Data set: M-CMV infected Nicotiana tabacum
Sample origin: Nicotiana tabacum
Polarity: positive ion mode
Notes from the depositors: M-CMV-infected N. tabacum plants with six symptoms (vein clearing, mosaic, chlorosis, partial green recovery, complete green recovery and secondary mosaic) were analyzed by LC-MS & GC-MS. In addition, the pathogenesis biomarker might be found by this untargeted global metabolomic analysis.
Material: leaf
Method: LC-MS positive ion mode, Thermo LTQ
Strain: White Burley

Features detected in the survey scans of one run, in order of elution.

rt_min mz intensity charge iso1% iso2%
5.12 648.3 1.9e4 - - -
5.12 615.8 1.7e4 - - -
5.12 259.3 1.5e4 - - -
5.12 436.3 7.1e4 - - -
5.12 441.4 4.9e4 - - -
5.12 358.6 4.3e4 - - -
5.12 750.5 3.7e4 - - -
5.12 855.1 3.1e4 1 27 -
5.12 941.3 1.4e4 - - -
5.12 577.5 1.4e4 1 56 -
5.12 962.2 1.3e4 - - -
5.13 745.6 5.2e4 1 54 27
5.13 852.2 5.2e4 1 70 -
5.13 317.4 3.8e4 - - -
5.13 446.3 3.2e4 1 33 -
5.13 945.7 2.1e4 1 68 -
5.13 766.4 1.7e4 - - -
5.13 536.2 1.5e4 - - -
5.13 866.7 1.4e4 - - -
5.14 752.3 6.9e4 - - -
5.14 414.3 4.6e4 - - -
5.14 253.3 4.1e4 - - -
5.14 502.4 3.6e4 - - -
5.14 231.1 3.1e4 - - -
5.14 758.1 3.1e4 - - -
5.14 233.3 2.7e4 - - -
5.14 415.5 2.4e4 - - -
5.14 754.0 2.3e4 - - -
5.14 741.3 1.8e4 - - -
5.14 857.5 1.7e4 - - -
5.14 815.8 1.5e4 - - -
5.14 773.9 1.5e4 - - -
5.14 738.7 1.4e4 - - -
5.14 484.3 1.4e4 - - -
5.14 780.8 1.3e4 - - -
5.14 306.3 7.2e4 - - -
5.14 330.3 7.2e4 - - -
5.14 239.2 5.7e4 - - -
5.14 799.6 5.1e4 1 47 -
5.14 217.0 4.6e4 - - -
5.14 794.3 3.4e4 - - -
5.14 673.5 3.2e4 1 39 -
5.14 665.3 2.8e4 - - -
5.14 419.4 2.8e4 1 37 -
5.14 879.3 2.4e4 - - -
5.14 811.7 1.7e4 - - -
5.14 756.5 1.6e4 - - -
5.14 430.5 1.6e4 - - -
5.14 416.4 1.4e4 - - -
5.15 311.3 4.2e4 - - -
5.15 880.3 3.8e4 - - -
5.15 352.3 3.7e4 - - -
5.15 357.4 3.0e4 - - -
5.15 691.5 2.7e4 - - -
5.15 965.6 2.6e4 1 97 -
5.15 293.3 2.2e4 - - -
5.15 417.5 1.5e4 - - -
5.15 336.3 1.4e4 - - -
5.15 699.2 1.3e4 - - -
5.16 612.2 7.0e4 1 34 20
5.16 617.5 6.1e4 1 33 -
5.16 257.3 3.5e4 - - -
5.16 443.3 2.1e4 - - -
5.16 685.8 2.0e4 - - -
5.16 172.2 2.0e4 - - -
5.16 256.2 1.5e4 - - -
5.16 701.5 7.1e4 1 27 -
5.16 713.2 4.9e4 1 41 -
5.16 275.2 3.9e4 - - -
5.16 276.2 2.3e4 - - -
5.16 442.6 2.1e4 - - -
5.16 621.5 1.9e4 - - -
5.16 955.1 1.7e4 1 87 -
5.16 839.6 1.7e4 - - -
5.16 696.5 1.4e4 - - -
5.16 711.3 1.4e4 - - -
5.17 639.6 3.9e4 - - -
5.17 715.6 2.1e4 - - -
5.17 224.2 1.4e4 - - -
5.18 903.4 3.9e4 - - -
5.18 854.0 2.5e4 - - -
5.18 789.7 2.5e4 - - -
5.18 635.5 2.0e4 - - -
5.18 601.1 2.0e4 - - -
5.18 553.5 1.7e4 - - -
5.18 193.2 1.5e4 - - -
5.19 238.1 4.4e4 - - -
5.19 246.2 2.9e4 - - -
5.19 667.4 2.6e4 - - -
5.19 401.5 2.2e4 - - -
5.19 721.8 2.0e4 - - -
5.19 694.3 1.8e4 - - -
5.19 284.2 1.8e4 - - -
5.19 881.9 1.7e4 - - -
5.19 931.5 1.7e4 - - -
5.19 259.3 1.7e4 - - -
5.19 906.3 1.6e4 - - -
5.19 403.5 1.3e4 - - -
5.19 405.2 1.3e4 - - -
5.19 409.4 4.2e4 - - -
5.19 699.6 3.9e4 - - -
5.19 907.3 2.2e4 - - -
5.19 260.2 2.1e4 - - -
5.20 294.2 6.9e4 - - -
5.20 326.1 4.8e4 - - -
5.20 484.1 4.6e4 - - -
5.20 321.3 4.1e4 - - -
5.20 489.5 3.5e4 - - -
5.20 851.8 2.7e4 - - -
5.20 229.2 2.4e4 - - -
5.20 228.2 1.8e4 - - -
5.20 908.7 1.6e4 - - -
5.20 451.6 1.5e4 - - -
5.20 468.5 1.4e4 - - -
5.21 249.3 7.5e4 - - -
5.21 682.3 6.7e4 - - -
5.21 243.4 6.5e4 - - -
5.21 310.3 6.2e4 - - -
5.21 265.2 3.9e4 - - -
5.21 901.3 1.3e4 - - -
5.21 195.1 4.9e4 - - -
5.21 127.1 2.0e4 - - -
5.21 853.5 2.0e4 - - -
5.21 901.8 1.9e4 - - -
5.21 738.4 1.8e4 - - -
5.21 837.0 1.8e4 - - -
5.21 141.1 1.3e4 - - -
5.22 980.4 6.1e4 - - -
5.22 299.4 3.9e4 - - -
5.22 791.6 3.9e4 - - -
5.22 368.6 2.8e4 - - -
5.22 731.6 1.5e4 1 54 -
5.22 945.5 1.4e4 - - -
5.23 457.2 5.8e4 1 33 -
5.23 374.2 3.6e4 - - -
5.23 591.6 2.0e4 - - -
5.23 998.8 1.5e4 - - -
5.23 725.8 1.3e4 - - -
5.24 880.0 6.1e4 - - -
5.24 645.5 5.6e4 - - -
5.24 483.5 2.1e4 - - -
5.24 887.0 2.1e4 - - -
5.24 456.7 2.0e4 - - -
5.24 644.0 1.9e4 - - -
5.24 967.4 1.7e4 - - -
5.24 414.5 1.4e4 - - -
5.24 526.4 1.3e4 - - -
5.24 344.3 5.2e4 - - -
5.24 375.4 4.6e4 - - -
5.24 397.3 4.1e4 - - -
5.24 335.4 4.0e4 - - -
5.24 990.8 3.3e4 - - -
5.24 383.3 3.2e4 - - -
5.24 765.9 2.2e4 1 63 -
5.24 413.5 2.0e4 - - -
5.24 623.6 1.9e4 - - -
5.24 601.4 1.6e4 - - -
5.24 382.4 1.6e4 - - -
5.24 698.9 1.6e4 - - -
5.24 705.6 1.3e4 - - -
5.25 330.2 7.0e4 - - -
5.25 295.5 6.6e4 - - -
5.25 683.2 5.7e4 1 54 -
5.25 331.3 4.3e4 - - -
5.25 278.5 2.5e4 - - -
5.25 358.4 1.9e4 - - -
5.25 363.8 1.9e4 - - -
5.25 616.7 1.3e4 - - -
5.25 459.4 1.3e4 - - -
5.26 235.3 7.1e4 - - -
5.26 277.3 2.9e4 - - -
5.26 122.9 2.6e4 - - -
5.26 878.5 1.8e4 - - -
5.26 769.4 1.6e4 - - -
5.26 194.3 1.4e4 - - -
5.26 729.5 4.9e4 1 34 -
5.26 681.4 2.3e4 - - -
5.26 857.6 1.9e4 - - -
5.26 877.7 1.7e4 - - -
5.26 615.5 1.5e4 - - -
5.26 308.4 1.5e4 - - -
5.27 356.3 3.3e4 - - -
5.27 306.1 3.2e4 - - -
5.27 854.0 2.9e4 - - -
5.27 478.2 2.3e4 - - -
5.27 739.3 2.0e4 1 52 -
5.27 928.0 1.7e4 - - -
5.27 676.7 1.6e4 - - -
5.27 887.6 1.5e4 - - -
5.27 983.7 1.4e4 - - -
5.27 885.0 1.4e4 - - -
5.27 350.3 1.4e4 - - -
5.28 355.2 4.7e4 - - -
5.28 723.6 3.5e4 - - -
5.28 718.4 2.2e4 - - -
5.28 262.3 1.9e4 - - -
5.28 717.5 1.8e4 - - -
5.28 243.2 1.7e4 - - -
5.28 681.9 4.2e4 - - -
5.28 675.0 4.1e4 - - -
